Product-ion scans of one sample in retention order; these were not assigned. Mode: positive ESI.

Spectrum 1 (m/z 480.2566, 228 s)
99.0467:24 102.0677:19 107.0515:43 108.0525:19 109.0301:19 119.0868:15 127.0559:16 147.0765:16 153.0523:17 183.0823:15 187.1093:16 189.1261:20 245.1225:19 259.0978:17 261.1177:15 269.1385:18 283.1698:100 314.8643:26 446.1732:16 463.2419:15 473.0930:15 480.2624:17

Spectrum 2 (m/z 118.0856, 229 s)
98.7660:19 107.5180:19 118.0877:100

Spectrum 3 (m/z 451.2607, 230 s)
109.0633:46 121.0800:50 125.1005:44 143.0708:51 189.1197:56 217.1079:55 227.1482:58 232.1459:55 237.2348:91 249.1476:54 269.2135:68 290.1512:52 335.2008:59 354.8881:63 374.7907:44 397.0722:57 434.2612:59 435.1191:46 441.7165:48 449.2452:61 449.2906:54 451.2590:100

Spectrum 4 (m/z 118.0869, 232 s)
98.9577:12 99.0091:21 100.9991:16 118.0886:100

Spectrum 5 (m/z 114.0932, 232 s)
113.0942:39 114.0561:28 114.0930:100

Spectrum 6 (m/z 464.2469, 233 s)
107.0856:37 139.0524:34 139.0782:45 185.1187:45 227.1286:61 231.1203:44 245.1382:100 249.1099:40 264.3075:35 279.1507:36 317.1081:41 325.2845:35 359.1514:39 367.2093:44 409.1897:44 419.0117:34 429.2342:42 430.7058:39 431.2508:37 461.2898:39 462.2368:42 462.2766:38

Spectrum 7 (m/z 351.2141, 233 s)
97.0977:33 145.0510:32 151.1007:31 174.1086:24 181.0917:37 191.0728:50 211.1335:76 217.0725:24 224.0725:39 254.1234:46 256.1079:29 273.2303:29 277.0950:41 305.1686:26 310.0358:34 311.1850:33 315.1920:42 333.1633:29 335.2260:30 349.1291:30 349.1700:38 351.2112:100

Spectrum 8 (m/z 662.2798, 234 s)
93.0315:37 118.0843:33 175.0673:32 178.0654:33 191.0716:45 191.8788:35 209.0811:100 209.1100:39 210.0851:32 232.0761:38 279.1638:35 280.9669:34 285.1107:33 292.0775:43 331.1257:33 345.1290:32 349.2703:38 479.2263:41 485.3207:35 571.2930:32 612.8277:33 629.2550:41

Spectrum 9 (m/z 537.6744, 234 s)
89.0610:100 102.0706:69 123.0588:52 133.0896:48 140.1068:41 178.1132:55 195.1003:39 245.9415:56 251.1218:47 261.1945:60 265.2000:47 281.1402:54 283.0868:42 309.1928:47 323.1151:56 347.1891:41 407.2414:50 437.1779:39 528.3057:48 532.3205:59 535.2894:41 535.3287:47

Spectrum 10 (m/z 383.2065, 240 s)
115.0752:59 125.0561:56 167.0676:48 173.1134:60 207.0599:57 225.1124:52 232.1096:50 245.1598:50 247.1278:43 275.1727:51 296.0868:40 319.1895:45 323.0975:46 327.2415:50 331.1875:41 341.2330:41 345.2143:47 347.1968:50 351.2218:100 363.2354:52 381.1871:55 381.2219:43

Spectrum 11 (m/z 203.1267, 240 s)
111.0831:21 123.0809:14 123.1140:8 129.0918:15 139.0734:17 142.9637:21 157.0851:15 157.1196:20 162.0111:18 179.9460:16 180.0153:14 185.1133:13 186.1153:11 203.1301:100

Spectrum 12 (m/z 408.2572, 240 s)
101.0650:53 171.1026:69 203.1285:50 204.1211:40 217.1412:45 217.1694:41 218.1460:34 231.1212:100 245.1377:43 246.1443:43 248.1663:41 322.1548:37 337.7496:34 339.1906:42 355.2178:37 364.1983:33 370.2286:35 373.2204:71 375.2333:37 388.2953:56 392.2934:39 393.2744:41

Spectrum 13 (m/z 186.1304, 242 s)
162.0085:30 163.1101:43 169.0751:31 178.0230:43 181.1220:100

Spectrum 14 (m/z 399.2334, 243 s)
99.0447:37 167.0623:34 167.1420:33 175.1121:25 177.0544:55 183.1036:37 189.1295:33 208.0908:55 217.1399:44 243.1529:34 267.1590:28 276.8701:29 280.2310:29 294.0548:34 307.0677:27 332.1321:48 347.1855:61 361.2374:27 362.2621:36 365.1982:68 367.8874:33 399.2364:100

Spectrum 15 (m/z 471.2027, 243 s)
97.0644:48 120.0169:51 121.0624:43 139.0780:54 162.0692:50 185.1131:43 214.0605:43 225.0914:51 242.0970:43 249.0940:40 253.1009:40 261.1125:46 295.1535:40 309.1499:100 310.1602:44 311.1605:39 330.1389:39 352.1928:56 365.9225:41 381.2101:42 417.2796:48 439.2045:52

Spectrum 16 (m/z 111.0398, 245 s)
79.0176:64 87.0044:100 88.0235:91 105.0138:77 111.0424:79

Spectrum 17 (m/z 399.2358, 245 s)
113.0583:15 123.0831:22 139.1297:16 179.1016:15 224.0935:19 227.1601:17 239.1092:24 251.1283:18 281.7507:18 290.1749:19 291.1951:19 308.0894:15 328.1195:15 348.1791:17 360.1730:20 363.1710:20 365.1912:16 365.2278:15 367.2130:17 383.1949:19 397.2317:22 399.2362:100

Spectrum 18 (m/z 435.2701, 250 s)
95.0867:16 111.0822:22 125.0951:17 157.0837:29 171.1036:33 175.1017:13 189.1095:27 213.1138:20 227.1296:39 231.1215:71 232.1314:21 245.1391:46 245.9385:13 263.1679:15 306.1733:11 383.1959:14 391.2153:12 401.2178:100 402.2180:19 415.2236:12 415.8152:18 435.2677:40

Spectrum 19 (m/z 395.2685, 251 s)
105.0709:17 108.0402:11 118.0858:100 119.0875:12 141.0875:14 151.0716:14 183.0984:12 189.1161:12 202.1944:13 224.8918:14 227.1363:16 233.1041:15 249.1162:12 325.2165:13 329.1935:9 343.9965:9 361.2340:12 363.1938:10 365.1286:11 373.1185:11 375.2527:9 380.2446:11

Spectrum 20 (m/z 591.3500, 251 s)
121.1063:15 133.0839:10 163.0782:13 175.0965:11 178.1134:13 192.0856:10 203.0858:12 213.1292:15 221.1342:14 225.1065:10 231.0720:13 233.1397:25 234.1324:10 236.1124:11 278.1902:100 279.1986:15 300.1887:11 343.2079:10 350.1703:10 353.2370:10 389.1891:10 501.9988:10

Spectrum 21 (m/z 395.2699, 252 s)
98.0659:20 100.0861:32 115.0881:20 118.0851:100 123.0545:23 124.0798:24 157.0972:20 167.1062:29 180.0981:18 181.1186:31 225.0409:20 231.1233:21 233.1314:17 234.2010:20 238.2248:27 277.1483:36 278.1906:27 279.0677:19 349.1740:27 361.2264:25 393.2411:23 395.2639:23

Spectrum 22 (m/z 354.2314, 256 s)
99.0467:84 119.0910:100 125.0938:96 149.0964:94 163.1086:81 168.1665:74 173.1552:59 181.0329:48 193.0510:62 202.1039:72 207.0226:57 215.1381:51 237.1490:48 245.0694:54 265.8318:43 281.1704:46 288.9570:87 310.0500:88 319.0935:51 331.2127:59 338.1662:75 354.2320:99

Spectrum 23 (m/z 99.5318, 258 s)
88.0198:100 91.0254:53

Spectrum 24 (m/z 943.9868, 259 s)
114.0964:39 207.0656:28 215.1090:33 254.1173:33 297.1242:34 310.1306:42 311.0555:33 329.1429:29 341.1339:31 401.6526:39 421.2282:37 434.6506:37 503.1262:41 517.2838:37 525.9054:29 561.7028:32 622.3976:32 685.2530:29 711.1854:34 768.2318:35 920.2428:37 943.9875:100

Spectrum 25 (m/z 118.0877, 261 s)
76.8416:15 118.0856:100

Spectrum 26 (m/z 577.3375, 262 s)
123.0589:71 133.0853:70 140.0669:68 143.0673:71 192.0883:62 193.1616:76 199.1419:59 201.1696:72 208.1598:61 213.1252:93 213.1571:65 245.9760:100 253.8069:82 285.1143:61 469.2181:67 473.8933:67 491.2647:76 501.2820:59 520.9572:72 527.1965:62 563.2823:63 569.6650:71

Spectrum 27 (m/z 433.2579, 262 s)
125.0983:65 153.0572:62 167.0754:49 180.0874:55 181.0488:69 182.0455:51 209.0844:55 215.0915:53 217.0874:52 226.0897:66 235.1370:57 237.1307:59 248.1226:52 256.1623:52 263.1035:60 295.1572:79 315.1888:52 351.0115:53 397.2148:52 399.1904:74 412.0660:100 413.2118:51

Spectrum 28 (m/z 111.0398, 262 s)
79.0158:26 87.0045:71 88.0274:68 100.0344:100 101.1270:26

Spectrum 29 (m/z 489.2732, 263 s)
80.9465:64 99.0765:62 103.0754:67 111.0823:87 121.1013:100 130.1579:69 133.0977:70 146.9753:64 172.1028:63 180.1141:65 183.0958:66 205.1251:76 211.1332:72 221.1129:86 225.0231:62 274.1449:72 283.1642:64 298.1670:74 446.7992:63 472.2707:79 472.3973:87 487.1592:95

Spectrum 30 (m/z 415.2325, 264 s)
80.0031:51 95.0848:47 101.0950:46 119.0846:54 125.0949:74 133.1206:44 169.1244:49 171.0975:66 187.0957:42 189.0504:42 189.1138:69 191.0645:44 213.1118:50 227.1274:97 245.1100:42 267.1820:46 272.7608:47 284.2054:44 286.1222:45 335.2044:48 342.0414:47 415.2381:100

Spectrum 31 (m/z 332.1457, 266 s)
107.0691:24 114.0921:26 124.0797:21 137.0599:24 149.0620:100 157.0846:25 177.0933:36 177.1250:23 205.1306:25 226.2142:27 227.2170:26 241.1546:24 248.9874:25 250.2532:25 257.0824:28 277.2109:21 291.1098:22 295.1877:21 306.7857:18 314.2611:29 315.1372:29 324.0557:22

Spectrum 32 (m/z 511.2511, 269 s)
89.0617:20 127.1097:21 139.0899:19 150.0617:19 151.0789:27 191.1417:19 205.0965:26 223.0799:24 225.1423:22 233.0737:19 235.0628:23 237.1430:23 240.1063:19 324.1311:19 377.9068:22 397.9085:23 404.4864:19 459.2066:22 460.2231:32 460.2700:22 509.2924:49 511.2507:100

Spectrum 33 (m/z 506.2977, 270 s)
93.0373:43 153.1284:48 163.1111:39 171.1000:41 191.1123:46 223.1303:56 224.9364:46 227.1278:96 244.0342:47 245.1359:77 269.1938:54 287.0374:46 294.8258:49 301.1667:41 309.1685:43 320.8359:43 329.2582:51 389.2909:46 471.2545:100 473.2768:49 486.3944:43 498.4904:44

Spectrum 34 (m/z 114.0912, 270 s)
113.9011:14 114.0923:100 114.1147:26

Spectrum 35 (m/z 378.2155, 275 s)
121.0604:41 165.1002:100 196.0597:39 212.0991:46 227.1273:35 239.0817:58 261.1274:47 277.2145:23 285.1849:27 295.1573:35 296.1964:40 297.6900:32 305.2107:42 354.2220:35 359.2269:30 362.0772:36 363.2167:33 363.2621:35 375.2528:37

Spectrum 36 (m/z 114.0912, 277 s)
94.9569:27 114.0920:100

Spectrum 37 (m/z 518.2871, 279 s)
79.0688:70 89.0636:60 93.0699:69 113.0773:61 133.0839:100 162.0567:58 223.1333:65 233.0585:61 233.1222:60 241.1825:72 251.1283:94 273.1779:67 277.2110:62 279.1772:73 319.1682:98 337.1179:71 414.9684:71 466.3373:61 480.0930:57 499.3176:67 501.5133:66 516.3301:60

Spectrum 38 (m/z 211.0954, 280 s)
89.0618:55 104.0546:36 149.0581:100 149.1062:44 151.1156:45 158.0256:65 168.9513:45 193.0457:35 193.1009:24 195.1117:30 195.1311:64 195.1561:55 207.9907:5

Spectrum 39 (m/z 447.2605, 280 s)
99.0428:85 133.0652:100 133.0955:67 134.0697:77 149.0892:62 150.0618:70 151.0765:81 196.1042:62 221.1484:84 234.1312:85 237.1400:77 245.1288:70 248.1446:99 251.0529:66 251.0938:60 254.1492:62 266.1401:85 285.1782:63 298.1292:60 346.1200:63 397.1833:70 429.2512:62

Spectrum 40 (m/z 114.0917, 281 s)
97.0665:24 114.0926:100

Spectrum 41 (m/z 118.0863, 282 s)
117.0865:13 118.0864:100 118.1666:5

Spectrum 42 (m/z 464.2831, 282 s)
118.0909:42 127.0760:40 139.1110:43 149.0758:58 150.0592:40 151.0838:50 155.0087:45 167.0908:42 171.1105:42 189.1106:41 203.1272:80 237.0756:42 241.1436:100 245.1402:86 259.1552:41 270.0426:42 411.2302:48 429.2405:44 429.2919:40 447.1693:51 447.2404:44 447.2698:48

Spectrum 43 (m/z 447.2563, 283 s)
95.0829:55 100.0762:47 122.1037:51 135.1005:46 139.1110:100 149.0608:93 155.0954:83 228.1470:61 241.2011:79 245.1367:53 259.1547:89 298.1154:55 307.2387:60 315.1783:56 316.9984:48 339.0333:56 357.0372:47 363.1521:47 393.2706:54 430.2538:74 430.2892:52 431.2567:70

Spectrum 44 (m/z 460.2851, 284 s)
125.0961:62 135.0773:42 140.0693:47 149.1280:40 183.1845:56 240.2325:100 241.2444:52 242.2361:40 270.2321:51 289.1194:52 341.1229:44 343.3012:37 365.2729:44 405.2224:44 413.2816:40 422.2162:38 422.2653:46 423.2544:40 425.2520:37 427.2473:38 443.2847:43 444.3191:53

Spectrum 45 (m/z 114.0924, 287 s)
96.0799:15 114.0912:100

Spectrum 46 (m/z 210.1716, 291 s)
82.0241:51 99.8715:5 100.0999:68 105.0342:34 116.0005:25 120.9750:44 124.0488:14 149.0552:16 165.1409:100 193.1091:30 195.1226:46 210.1746:41

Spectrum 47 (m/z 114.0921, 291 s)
97.0997:11 114.0924:100

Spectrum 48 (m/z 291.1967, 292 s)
107.0897:24 113.0583:11 119.0867:13 127.0760:14 137.0995:14 159.8600:18 189.1269:12 193.0704:13 226.2622:10 229.1239:13 229.1900:19 235.2090:10 242.2457:21 250.9330:12 251.1440:13 255.1927:19 255.2467:16 258.1418:13 272.2583:16 273.1908:100 274.1887:10 291.1923:28

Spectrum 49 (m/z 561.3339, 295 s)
107.0815:68 131.0894:88 159.0517:100 167.1011:69 169.1089:81 186.9626:67 237.0603:80 275.2003:83 293.2205:67 295.6868:67 340.1507:84 341.2001:72 366.2386:75 367.2437:69 399.1944:96 459.3152:76 526.3935:85 536.4939:99 541.2886:73 541.3627:88 545.3617:80 546.8344:100

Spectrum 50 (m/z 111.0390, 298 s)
86.9136:100 87.0069:76 96.0117:58 99.0091:63 101.1169:53 111.0403:76

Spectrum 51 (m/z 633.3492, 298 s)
153.0891:30 205.0940:41 228.9945:34 243.1349:33 245.1348:39 250.2532:41 264.1394:46 268.2683:34 280.2593:59 292.1966:41 316.2815:100 317.1010:39 317.2847:32 321.1973:34 321.2278:41 337.1054:32 355.1127:31 356.2149:35 361.2225:32 393.2326:33 443.3222:31 534.1432:42

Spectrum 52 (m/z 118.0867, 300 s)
104.0342:35 118.0861:100

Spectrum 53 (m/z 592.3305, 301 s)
106.0082:32 133.0848:45 227.1261:100 245.1427:33 246.1535:30 252.1025:36 293.2168:34 296.8499:30 323.1687:33 383.1986:54 387.2019:36 388.2082:58 402.2581:35 407.2013:33 415.2268:51 415.2921:34 423.2867:31 439.2640:58 539.3626:38 557.2944:59 557.3718:44 575.3157:49

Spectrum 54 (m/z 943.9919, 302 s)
109.0612:22 138.8227:21 147.0643:20 163.0553:20 176.1501:23 194.1574:21 225.0616:25 274.2203:20 324.1022:21 403.3315:24 421.3516:37 427.1853:28 427.2141:21 434.7872:24 439.3412:29 446.2485:27 486.9690:24 641.0035:22 669.3773:20 776.4466:19 796.4770:25 943.9895:100

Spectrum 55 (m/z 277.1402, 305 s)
114.0984:13 119.0932:14 121.1018:4 129.0579:18 133.0649:22 135.1188:20 149.0186:12 156.9426:2 184.0382:13 201.0426:13 221.1362:18 233.1828:13 234.1308:11 244.0869:18 253.0928:17 261.2363:15 266.1559:18 277.1409:100

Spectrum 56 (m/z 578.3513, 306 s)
95.0886:40 97.1036:40 125.0989:50 203.1197:40 217.1429:39 227.1258:87 245.1355:62 274.1841:40 357.1572:42 367.2472:39 372.2432:39 373.2193:68 383.2234:42 387.2296:43 402.2184:50 402.2782:52 520.1494:40 525.3008:75 526.3126:39 543.3132:100 544.3233:46 559.3210:40

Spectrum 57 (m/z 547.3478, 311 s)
95.0538:73 109.1028:50 117.0756:53 149.0600:52 192.9682:46 199.1362:48 200.1165:45 207.1228:38 239.1400:44 273.1878:38 287.0544:43 310.2042:45 319.0439:44 349.1926:43 359.2505:48 387.2336:93 391.1643:70 406.2555:39 515.2828:40 531.3445:39 545.3460:100 547.3543:60

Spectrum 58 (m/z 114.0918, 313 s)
103.0471:24 114.0921:100

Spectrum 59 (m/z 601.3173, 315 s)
131.0917:45 153.0941:63 169.0909:52 187.0958:41 197.1161:45 216.9762:44 243.1378:42 259.1491:46 277.1848:46 301.0125:49 389.2599:40 395.2043:49 397.2238:46 413.2151:69 413.2817:41 414.2279:41 415.3575:49 416.2250:41 527.3747:41 565.3273:41 583.3097:100 585.3150:55

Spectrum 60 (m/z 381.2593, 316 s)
115.0732:28 117.0864:44 137.0554:24 145.0991:42 201.0851:42 207.1372:27 209.1160:31 223.1008:31 227.1273:33 250.0553:23 267.1268:31 269.0635:33 311.2345:22 328.2529:35 341.1744:33 346.2567:43 362.2246:28 363.1408:36 364.2137:30 373.9677:31 379.2399:40 381.2539:100

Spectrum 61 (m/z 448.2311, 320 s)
133.0649:100 134.0696:39 147.0627:29 151.0740:40 195.1004:35 209.1649:49 232.9341:35 280.1299:42 294.0209:30 297.1432:37 301.1262:35 329.9622:37 335.2154:42 335.2954:38 344.1661:31 347.4229:34 393.3112:36 397.2188:36 405.1023:36 410.2641:29 418.7268:34 446.2613:33

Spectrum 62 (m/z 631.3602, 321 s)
137.0553:51 167.0265:52 191.1417:52 227.1272:56 233.1131:49 267.1560:54 268.2619:100 283.1540:60 288.2378:57 325.2057:48 347.1858:43 357.9807:37 370.2402:49 393.3095:41 411.2472:52 427.2801:44 435.2311:39 472.2589:45 475.1057:40 499.1478:52 597.3710:40 627.8751:41

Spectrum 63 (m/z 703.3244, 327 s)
93.0757:44 115.8657:54 127.0716:49 155.1400:47 184.0709:51 193.1148:48 200.1166:50 203.1455:46 217.1198:65 241.0500:50 265.1746:50 305.1761:46 324.1650:49 363.1606:100 364.1600:72 367.0305:43 367.2020:54 379.1950:43 381.1687:75 425.3103:46 453.2601:46 513.2816:43

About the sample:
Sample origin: Homo sapiens
Mass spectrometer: maXis
Clinical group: healthy
Time: week 5.5
Treatment: common beauty products applied
Material: skin swab, Face
Method: C18 positive ESI, maXis Q-TOF
Dataset: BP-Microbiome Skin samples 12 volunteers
